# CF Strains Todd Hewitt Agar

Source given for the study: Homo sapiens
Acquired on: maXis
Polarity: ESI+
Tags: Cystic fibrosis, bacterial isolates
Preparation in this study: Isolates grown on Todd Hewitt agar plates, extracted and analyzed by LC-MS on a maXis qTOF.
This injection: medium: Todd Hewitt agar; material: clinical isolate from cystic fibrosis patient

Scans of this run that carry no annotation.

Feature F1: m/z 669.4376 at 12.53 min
m/z | Abundance
134.0262 | 18
134.9997 | 19
176.0600 | 30
226.9490 | 57
235.7563 | 19
265.2541 | 28
328.0303 | 18
402.3186 | 24
433.0359 | 18
538.8069 | 18
577.5139 | 38
578.5204 | 23
646.9243 | 19
669.4364 | 100

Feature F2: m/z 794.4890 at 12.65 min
m/z | Abundance
132.9887 | 62
136.0022 | 77
206.1127 | 73
301.2032 | 68
319.9333 | 65
380.9898 | 64
396.9222 | 70
401.0916 | 68
420.9005 | 100
424.9004 | 72
608.4157 | 71
638.8449 | 68
663.4584 | 64
671.8342 | 70

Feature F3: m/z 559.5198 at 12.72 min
m/z | Abundance
162.0510 | 13
177.0873 | 13
216.8609 | 17
218.9179 | 15
218.9444 | 13
226.9511 | 12
298.0267 | 16
336.9811 | 16
382.9918 | 13
387.3262 | 15
409.0224 | 13
451.8317 | 15
557.4418 | 15
559.5176 | 100

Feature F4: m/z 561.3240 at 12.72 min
m/z | Abundance
135.0029 | 11
158.9583 | 14
176.0703 | 13
186.0793 | 12
271.0123 | 12
282.2868 | 13
322.0283 | 12
371.1605 | 13
497.3296 | 12
515.3210 | 12
518.8277 | 14
559.3768 | 100
559.5153 | 53
561.3243 | 63

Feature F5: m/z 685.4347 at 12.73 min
m/z | Abundance
107.9674 | 11
109.0691 | 13
115.0769 | 11
200.1156 | 13
216.9238 | 12
294.9371 | 12
296.9548 | 12
312.3736 | 12
315.2930 | 14
537.3696 | 17
632.4313 | 11
683.4119 | 13
683.5542 | 13
685.4437 | 100

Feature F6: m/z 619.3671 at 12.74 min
m/z | Abundance
160.0376 | 15
164.9306 | 10
233.0085 | 11
236.0987 | 11
247.2074 | 11
275.0423 | 12
347.1721 | 10
420.1852 | 9
515.3235 | 11
569.0243 | 13
615.5577 | 13
616.5898 | 14
617.4065 | 11
619.3666 | 100

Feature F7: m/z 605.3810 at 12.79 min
m/z | Abundance
222.1256 | 13
229.1608 | 9
241.1740 | 12
261.1086 | 12
329.1972 | 14
369.1981 | 11
485.4468 | 15
521.6861 | 9
537.3931 | 69
537.4960 | 16
538.4006 | 38
539.3854 | 9
603.4043 | 100
603.5304 | 12

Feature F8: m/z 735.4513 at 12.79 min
m/z | Abundance
162.0096 | 12
176.0404 | 16
193.0851 | 11
203.1292 | 15
219.0668 | 10
313.2052 | 15
417.2346 | 10
478.3033 | 10
527.5050 | 10
537.3993 | 15
592.3792 | 11
663.4395 | 10
731.4774 | 11
735.4461 | 100

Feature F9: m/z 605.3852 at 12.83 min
m/z | Abundance
87.0431 | 9
216.0978 | 11
269.0102 | 8
295.2072 | 9
433.1536 | 9
537.3965 | 100
538.3386 | 8
538.4062 | 34
539.3958 | 10
555.7740 | 7
557.3827 | 8
586.2686 | 9
603.4073 | 55
605.3923 | 11

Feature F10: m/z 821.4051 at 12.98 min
m/z | Abundance
156.0703 | 10
156.1340 | 13
158.9644 | 9
161.1045 | 8
295.1838 | 16
302.1993 | 9
342.0499 | 9
412.8835 | 9
435.7722 | 10
685.4305 | 100
686.4357 | 79
687.4355 | 22
726.4429 | 9
816.3624 | 9

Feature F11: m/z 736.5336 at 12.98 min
m/z | Abundance
162.0511 | 29
196.1377 | 33
495.2542 | 34
537.3828 | 40
539.3624 | 38
551.3326 | 55
552.3201 | 42
607.3873 | 72
608.3942 | 38
609.3966 | 54
663.4384 | 100
664.4490 | 45
665.4387 | 31
734.5258 | 34

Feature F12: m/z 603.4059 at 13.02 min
m/z | Abundance
185.9508 | 10
301.8858 | 12
328.9049 | 10
398.9791 | 9
430.2758 | 6
443.2542 | 8
483.0275 | 9
537.3879 | 24
538.3970 | 9
557.3178 | 13
596.0084 | 6
601.4514 | 7
601.9000 | 5
603.4026 | 100

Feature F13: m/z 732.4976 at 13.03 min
m/z | Abundance
90.9752 | 8
115.0741 | 7
117.0852 | 7
203.1262 | 8
607.3878 | 11
639.3807 | 7
663.4485 | 16
686.4337 | 20
687.4409 | 100
688.4452 | 92
689.4452 | 26
689.6375 | 8
690.4482 | 9
704.4589 | 8

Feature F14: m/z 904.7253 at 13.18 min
m/z | Abundance
226.9462 | 12
242.2829 | 100
243.2853 | 18
247.1637 | 15
275.9419 | 10
302.1276 | 8
362.9255 | 14
430.9124 | 28
552.3264 | 9
566.8826 | 12
607.3873 | 15
663.4578 | 21
664.4520 | 18
904.7199 | 15

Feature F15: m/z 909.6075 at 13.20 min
m/z | Abundance
124.0865 | 46
158.9630 | 16
206.1424 | 11
226.9509 | 18
242.2846 | 9
243.2837 | 16
247.1665 | 100
248.1663 | 24
294.9390 | 9
362.9252 | 14
430.9186 | 15
496.9165 | 8
498.9007 | 14
542.8342 | 9

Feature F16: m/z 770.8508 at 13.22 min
m/z | Abundance
110.0709 | 16
158.9628 | 30
195.0049 | 28
226.9496 | 85
247.2416 | 13
294.9379 | 17
362.9283 | 100
381.9567 | 14
430.9104 | 27
447.8420 | 15
455.0223 | 14
498.9012 | 15
533.2750 | 16
563.5269 | 22
